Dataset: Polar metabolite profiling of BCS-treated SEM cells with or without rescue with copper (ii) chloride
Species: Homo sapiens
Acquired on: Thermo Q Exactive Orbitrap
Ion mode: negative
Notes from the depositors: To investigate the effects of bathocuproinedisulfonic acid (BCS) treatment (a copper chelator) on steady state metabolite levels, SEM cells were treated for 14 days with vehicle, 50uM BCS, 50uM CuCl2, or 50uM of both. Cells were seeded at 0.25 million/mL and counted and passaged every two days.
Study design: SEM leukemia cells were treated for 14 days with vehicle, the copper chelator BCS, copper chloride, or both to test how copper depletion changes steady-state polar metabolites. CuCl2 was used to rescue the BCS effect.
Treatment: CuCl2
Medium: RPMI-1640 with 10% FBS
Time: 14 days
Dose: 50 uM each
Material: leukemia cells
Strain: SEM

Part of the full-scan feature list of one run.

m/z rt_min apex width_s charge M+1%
258.093 5.37 1.1e7 12 - -
277.975 5.37 7.6e6 95 - -
394.747 5.37 4.9e6 7 - -
82.996 5.37 3.1e6 13 - -
207.982 5.37 3.0e6 10 - -
229.016 5.37 2.7e6 4 - -
122.991 5.40 6.2e7 63 - -
351.979 5.40 2.4e7 114 1 14
198.990 5.40 2.4e7 115 - -
257.993 5.40 2.3e7 98 - -
172.023 5.40 1.2e7 114 - -
244.974 5.40 1.2e7 103 - -
278.983 5.40 4.9e6 39 - -
153.993 5.42 1.0e7 6 - -
151.981 5.42 1.0e7 115 - -
262.984 5.42 4.0e6 44 - -
106.996 5.42 3.8e6 12 - -
257.959 5.44 1.2e7 96 - -
170.995 5.44 2.1e7 119 - -
395.180 5.44 8.1e6 15 - -
197.977 5.44 7.2e6 17 - -
185.969 5.44 6.5e6 121 - -
234.969 5.44 3.6e6 83 - -
228.008 5.44 2.3e6 9 - -
141.985 5.44 2.1e6 9 - -
230.990 5.47 3.2e7 113 - -
154.985 5.47 9.9e6 35 - -
301.011 5.47 4.4e6 60 - -
154.996 5.47 4.0e6 19 - -
255.977 5.47 2.1e6 7 - -
235.977 5.49 3.9e6 7 - -
168.045 5.49 2.5e6 7 - -
169.992 5.52 3.0e8 118 - -
197.987 5.52 3.0e8 118 - -
110.991 5.52 6.7e7 12 - -
277.995 5.52 7.1e6 73 - -
134.007 5.52 4.4e6 29 - -
233.977 5.52 2.7e6 7 - -
236.968 5.52 2.3e6 7 - -
353.974 5.52 2.2e6 10 - -
395.187 5.54 4.1e6 9 - -
257.981 5.54 3.2e9 118 1 14
229.987 5.54 2.6e8 115 - -
303.975 5.54 5.6e7 115 - -
260.980 5.54 3.9e7 114 - -
171.988 5.54 1.5e7 119 - -
203.995 5.54 1.1e7 115 - -
189.992 5.54 5.2e6 102 - -
174.002 5.54 4.6e6 102 - -
106.996 5.54 4.6e6 28 - -
228.997 5.54 4.3e6 6 - -
170.991 5.54 3.8e6 6 - -
201.996 5.54 3.2e6 12 - -
200.013 5.54 2.7e6 13 - -
262.988 5.56 3.1e6 7 - -
87.885 5.57 2.9e7 70 - -
155.000 5.57 2.7e7 109 - -
87.884 5.57 8.1e6 68 - -
139.023 5.57 3.6e6 31 - -
94.996 5.57 2.5e6 10 - -
260.992 5.59 3.5e7 105 1 15
155.993 5.59 1.7e7 90 - -
398.958 5.59 9.4e6 84 - -
199.991 5.59 2.3e6 7 - -
273.976 5.61 6.3e7 113 - -
258.010 5.61 1.1e7 22 - -
257.937 5.61 2.8e6 28 - -
139.989 5.61 3.4e7 32 - -
394.938 5.61 2.5e7 114 - -
395.000 5.61 8.8e6 22 - -
124.987 5.61 3.8e6 22 - -
232.986 5.61 3.7e6 5 - -
176.984 5.61 2.6e6 16 - -
395.049 5.63 3.6e6 6 - -
258.088 5.64 9.2e6 13 - -
98.743 5.64 7.0e6 114 - -
139.029 5.64 2.4e6 10 - -
395.008 5.66 1.5e7 9 - -
395.035 5.66 6.8e6 96 - -
396.961 5.66 2.8e8 115 - -
258.094 5.66 9.4e6 12 - -
87.997 5.66 9.3e6 23 - -
153.992 5.66 9.0e6 6 - -
304.977 5.66 8.7e6 112 - -
395.179 5.66 7.8e6 16 - -
259.971 5.66 3.7e6 22 - -
108.003 5.66 3.3e6 7 - -
154.996 5.66 2.9e6 7 - -
241.975 5.66 2.7e6 6 - -
276.988 5.68 4.0e7 106 - -
394.912 5.68 2.0e7 27 - -
138.986 5.69 4.7e8 118 - -
110.991 5.69 6.7e7 4 - -
87.885 5.69 3.0e7 7 - -
140.982 5.69 2.6e7 25 - -
257.963 5.69 8.7e6 61 - -
207.982 5.69 3.6e6 12 - -
214.995 5.69 3.1e6 7 - -
212.018 5.69 3.1e6 15 - -
202.987 5.69 3.0e6 23 - -
394.965 5.71 3.4e9 119 - -
306.985 5.71 5.8e8 111 1 13
138.020 5.71 4.5e7 63 - -
231.990 5.71 3.3e7 114 - -
277.990 5.73 4.5e6 6 - -
123.999 5.74 1.1e7 92 - -
309.985 5.74 8.7e6 93 - -
795.941 5.74 5.5e6 32 - -
391.177 5.74 2.8e6 27 - -
138.942 5.74 2.5e6 29 - -
394.923 5.75 1.7e7 70 - -
398.808 5.75 2.3e6 27 - -
200.018 5.76 3.1e7 114 1 11
153.992 5.76 1.3e7 15 - -
257.872 5.76 1.0e7 6 - -
394.758 5.76 9.7e6 6 - -
201.992 5.76 8.4e6 101 - -
138.992 5.76 4.4e6 12 - -
790.943 5.78 6.4e8 84 - -
397.964 5.78 4.6e7 113 - -
87.885 5.78 3.2e7 7 - -
794.940 5.78 1.6e7 83 - -
394.931 5.78 9.9e6 61 - -
321.985 5.78 6.7e6 42 - -
198.986 5.78 2.3e6 12 - -
247.977 5.78 2.1e6 10 - -
395.968 5.80 5.7e8 119 - -
395.019 5.80 1.9e7 27 - -
394.896 5.80 7.2e6 75 - -
153.997 5.81 3.3e8 117 - -
110.991 5.81 6.0e7 9 - -
197.481 5.81 6.4e6 6 - -
226.009 5.81 4.6e6 20 - -
218.990 5.81 3.2e6 16 - -
306.949 5.83 2.7e6 99 - -
791.945 5.83 2.3e8 83 1 62
308.981 5.83 5.3e7 106 - -
398.966 5.83 8.9e6 32 - -
87.884 5.83 8.5e6 6 - -
88.107 5.83 3.6e6 34 - -
352.981 5.83 2.8e6 7 - -
94.996 5.83 2.4e6 12 - -
394.945 5.85 5.1e7 17 - -
200.013 5.86 2.2e6 9 - -
197.977 5.88 3.7e6 9 - -
198.002 5.88 3.3e6 13 - -
123.986 5.88 3.1e6 13 - -
82.996 5.88 2.2e6 6 - -
184.961 5.91 2.4e6 6 - -
353.975 5.91 2.4e6 6 - -
89.024 5.95 2.0e7 15 1 4
380.986 5.95 3.0e6 59 - -
272.002 5.95 2.9e6 6 - -
181.992 5.98 9.6e6 59 - -
138.002 5.98 6.9e6 38 - -
75.009 5.98 4.1e6 22 - -
167.005 6.00 3.9e6 25 - -
94.981 6.00 3.8e6 15 - -
130.087 6.08 5.8e6 18 - -
137.105 6.08 4.1e6 13 - -
395.175 6.08 2.3e6 10 - -
812.924 6.17 2.2e6 38 - -
759.974 6.49 6.2e6 44 1 55
758.971 6.57 1.8e7 46 - -
138.002 6.71 3.8e6 18 - -
362.993 6.94 9.8e7 37 1 16
275.013 6.94 8.2e7 36 1 13
726.997 6.94 2.2e7 33 1 34
245.015 6.94 6.9e6 37 1 10
217.020 6.94 4.6e6 39 - -
269.039 6.94 4.2e6 46 - -
537.009 7.09 1.6e7 19 1 24
728.995 7.11 6.8e6 9 1 33
119.035 7.11 6.7e6 7 - -
111.009 7.13 7.4e6 10 1 5
129.019 7.13 4.7e6 7 1 6
364.991 7.16 2.4e8 8 1 16
173.009 7.16 1.1e8 12 1 8
147.030 7.16 3.1e7 9 1 6
128.035 7.16 2.8e7 10 1 6
87.009 7.16 8.4e6 10 1 4
321.001 7.16 6.9e6 8 1 14
89.024 7.16 5.5e6 10 1 5
120.999 7.16 4.8e6 9 - -
146.046 7.16 4.2e6 9 - -
159.011 7.16 3.1e6 6 - -
165.996 7.16 3.0e6 9 1 9
203.037 7.16 3.0e6 6 - -
261.062 7.16 2.8e6 10 - -
172.025 7.16 2.8e6 10 1 11
197.046 7.18 1.6e7 9 1 9
241.035 7.18 1.4e7 8 1 13
161.009 7.18 6.9e6 9 1 6
179.035 7.18 5.2e6 9 1 8
335.062 7.18 5.0e6 9 1 10
223.025 7.18 4.2e6 8 1 12
123.999 7.18 3.8e6 10 1 8
263.041 7.18 2.8e6 8 1 10
191.020 7.18 2.5e6 12 - -
99.009 7.18 2.3e6 4 - -
293.051 7.18 2.3e6 9 - -
229.035 7.18 2.2e6 9 1 11
101.024 7.18 2.2e6 10 - -
151.040 7.18 2.1e6 10 1 15
274.000 7.20 1.2e7 9 1 13
230.010 7.20 3.7e6 8 1 13
483.078 7.20 3.4e6 7 1 22
233.030 7.20 2.1e6 9 - -
75.009 7.21 1.1e7 15 - -
122.085 7.21 2.2e6 12 - -
126.905 7.23 2.1e6 10 - -
593.960 7.26 3.4e6 11 1 31
367.007 7.28 3.7e6 35 1 15
351.012 7.28 6.9e6 47 1 17
305.052 7.30 5.1e6 10 1 13
105.019 7.31 8.9e6 4 - -
114.056 7.31 6.7e6 13 1 6
333.019 7.33 9.8e6 12 1 14
289.029 7.33 4.6e6 12 1 13
242.028 7.33 2.5e6 13 1 16
275.013 7.38 8.7e6 3 1 11
790.943 7.38 3.2e6 10 1 41
138.986 7.38 2.3e6 16 - -
105.019 7.40 4.3e7 10 1 3
219.032 7.40 2.9e7 12 1 7
218.036 7.40 7.1e6 12 - -
233.047 7.42 6.6e6 14 - -
75.009 7.45 7.5e6 10 - -
119.035 7.45 6.2e6 16 1 4
124.988 7.48 2.3e6 34 - -
394.966 7.50 2.1e8 3 1 17
364.991 7.50 2.9e7 3 1 18
257.982 7.50 2.7e7 3 1 14
362.994 7.50 1.7e7 3 1 16
275.013 7.50 1.2e7 3 1 13
307.989 7.50 3.3e6 3 - -
274.000 7.50 3.2e6 3 - -
127.004 7.50 1.9e7 19 1 5
170.994 7.53 1.5e7 19 1 8
91.022 7.53 2.3e6 9 - -
335.017 7.57 1.4e7 56 1 15
94.981 7.58 6.7e6 40 - -
190.094 7.58 5.7e6 12 - -
167.005 7.58 4.4e6 56 - -
180.067 7.58 2.7e6 13 1 10
91.022 7.78 2.2e6 12 - -
130.015 7.98 2.6e6 25 - -
273.062 8.00 3.2e6 12 1 13
335.043 8.04 6.1e7 9 1 11
334.047 8.04 1.5e7 9 - -
127.004 8.05 3.0e6 10 - -
291.053 8.05 2.1e6 6 1 11
327.057 8.07 5.5e6 10 1 12
337.059 8.09 5.0e7 7 1 12
336.062 8.09 1.2e7 7 - -
328.014 8.09 3.7e6 9 1 18
103.004 8.12 2.9e7 22 1 3
339.074 8.14 5.1e7 8 1 11
338.078 8.14 1.2e7 9 - -
163.025 8.15 1.4e8 22 1 6
329.073 8.15 8.3e6 9 1 11
135.024 8.15 2.4e6 10 - -
201.052 8.15 2.1e6 19 - -
165.040 8.17 5.8e8 13 1 6
331.088 8.17 5.7e6 7 1 13
147.030 8.17 2.9e6 21 - -
135.030 8.20 5.3e8 13 1 5
75.009 8.20 8.2e6 41 1 4
245.043 8.22 5.6e6 9 1 7
271.067 8.22 4.4e6 9 1 11
279.053 8.25 1.8e8 7 1 9
309.064 8.25 1.0e8 12 1 9
278.057 8.25 4.4e7 7 - -
308.067 8.25 2.8e7 12 - -
98.967 8.25 3.9e6 16 - -
165.034 8.25 2.7e6 7 - -
307.048 8.26 3.5e7 18 1 9
96.970 8.27 1.1e7 13 - -
129.019 8.27 3.3e6 9 - -
135.034 8.27 2.8e6 15 - -
306.052 8.29 8.3e6 19 - -
380.986 8.29 2.3e6 10 1 14
320.998 8.31 8.0e6 9 1 7
88.004 8.32 4.5e6 4 - -
190.036 8.34 7.6e7 7 1 7
96.970 8.34 1.3e7 9 1 2
293.051 8.34 6.5e6 8 1 12
334.060 8.34 5.7e6 7 1 16
88.040 8.34 5.3e6 9 - -
145.014 8.34 5.3e6 9 - -
160.025 8.34 4.9e6 7 - -
133.014 8.34 4.5e6 10 - -
101.024 8.34 3.5e6 7 - -
279.072 8.34 2.7e6 10 1 13
214.996 8.34 2.4e6 10 - -
364.057 8.34 2.4e6 9 - -
215.067 8.34 2.2e6 7 - -
362.054 8.36 3.4e6 6 - -
364.070 8.36 2.8e6 8 - -
129.019 8.37 4.8e7 7 1 5
191.020 8.37 3.6e7 7 1 8
85.029 8.37 3.3e6 7 - -
219.051 8.37 2.2e6 12 - -
383.047 8.39 4.7e6 6 1 15
335.043 8.39 2.2e7 8 1 11
363.038 8.39 1.2e7 6 1 12
365.054 8.39 9.6e6 7 1 11
391.033 8.39 7.1e6 6 1 11
334.046 8.39 5.9e6 6 - -
390.049 8.39 4.8e6 6 1 12
161.009 8.39 3.6e6 19 - -
362.042 8.39 3.4e6 6 - -
87.009 8.39 2.8e6 21 - -
94.981 8.49 7.1e6 13 - -
231.051 8.54 2.5e6 9 1 9
115.004 8.57 2.2e6 22 1 5
369.085 8.64 2.5e6 9 1 12
195.051 8.67 1.0e7 10 1 8
167.045 8.67 8.1e6 6 - -
94.981 8.67 6.7e6 9 - -
353.071 8.69 5.0e6 13 - -
231.062 8.69 2.9e6 9 1 9
165.040 8.71 7.7e8 12 1 6
339.074 8.71 2.4e8 12 1 11
338.078 8.71 6.0e7 12 - -
331.089 8.71 1.1e7 10 1 12
373.045 8.71 3.1e6 10 - -
130.051 8.74 3.4e6 13 - -
168.012 8.86 4.6e6 28 1 9
171.006 8.86 4.1e6 12 1 3
318.096 8.86 2.5e6 10 1 10
94.981 8.89 8.1e6 7 - -
245.030 8.90 3.1e6 18 1 10
365.054 8.91 2.6e6 12 1 14
259.046 8.93 6.8e6 11 1 11
124.007 9.01 2.3e7 13 1 2
91.022 9.03 2.7e6 45 - -
163.025 9.13 7.7e6 13 1 6
75.009 9.13 6.7e6 22 - -
145.062 9.16 3.0e7 12 1 6
127.051 9.16 2.2e6 12 - -
323.062 9.20 5.0e6 12 1 14
662.104 9.23 2.5e6 10 1 27
131.046 9.31 7.2e6 12 1 5
261.073 9.31 3.2e6 10 1 10
161.046 9.38 2.3e6 10 1 6
188.057 9.43 2.7e6 10 1 8
229.977 9.51 2.8e6 9 1 8
182.010 9.53 3.5e6 10 1 9
129.019 9.53 2.7e6 28 - -
331.072 9.56 2.9e6 40 1 12
315.082 9.57 3.8e6 10 1 14
146.046 9.58 2.0e8 10 1 6
128.035 9.58 2.5e7 12 1 5
152.060 9.58 4.7e6 10 - -
102.056 9.58 2.5e6 12 - -
214.049 9.60 5.6e6 10 1 5
75.009 9.63 6.3e6 12 - -
160.025 9.65 3.1e6 27 1 7
247.046 9.67 2.6e6 13 1 9
96.970 9.68 8.7e6 6 - -
182.059 9.73 1.2e7 15 1 5
244.059 9.73 8.6e6 13 1 7
174.041 9.75 2.5e7 9 1 7
132.030 9.80 4.0e6 10 1 5
137.041 9.80 3.6e6 10 - -
75.009 9.90 8.0e6 21 - -
277.944 9.93 8.3e6 9 1 7
91.022 9.93 2.3e6 19 - -
506.058 9.94 7.8e6 11 1 16
153.997 9.95 3.2e7 13 1 6
307.065 9.95 2.6e6 10 1 12
503.055 9.97 6.1e7 11 1 21
304.061 9.97 2.3e7 11 1 11
171.006 9.97 8.5e6 12 1 4
87.009 10.02 5.5e6 10 - -
391.033 10.07 3.3e6 20 1 16
409.043 10.07 8.8e6 18 1 15
383.047 10.07 4.4e6 18 - -
193.014 10.07 2.9e6 15 1 10
111.009 10.07 2.8e6 12 1 7
209.030 10.10 1.0e7 21 1 7
87.009 10.10 6.9e6 4 - -
427.054 10.10 6.3e6 16 - -
408.047 10.10 2.2e6 18 - -
191.020 10.12 3.0e7 22 1 7
401.058 10.12 6.7e6 18 1 15
419.068 10.12 4.2e6 16 1 16
164.057 10.12 2.3e6 21 1 6
147.030 10.15 3.1e7 19 1 6
129.019 10.15 1.9e7 21 1 6
117.019 10.17 4.0e6 12 1 5
426.022 10.20 3.4e6 13 1 11
606.075 10.25 1.1e7 10 1 21
94.981 10.27 9.1e6 83 - -
75.009 10.32 6.5e6 17 - -
91.022 10.35 2.6e6 50 - -
245.971 10.40 2.2e7 12 1 7
94.981 10.40 7.8e6 18 - -
145.014 10.42 1.1e7 11 1 6
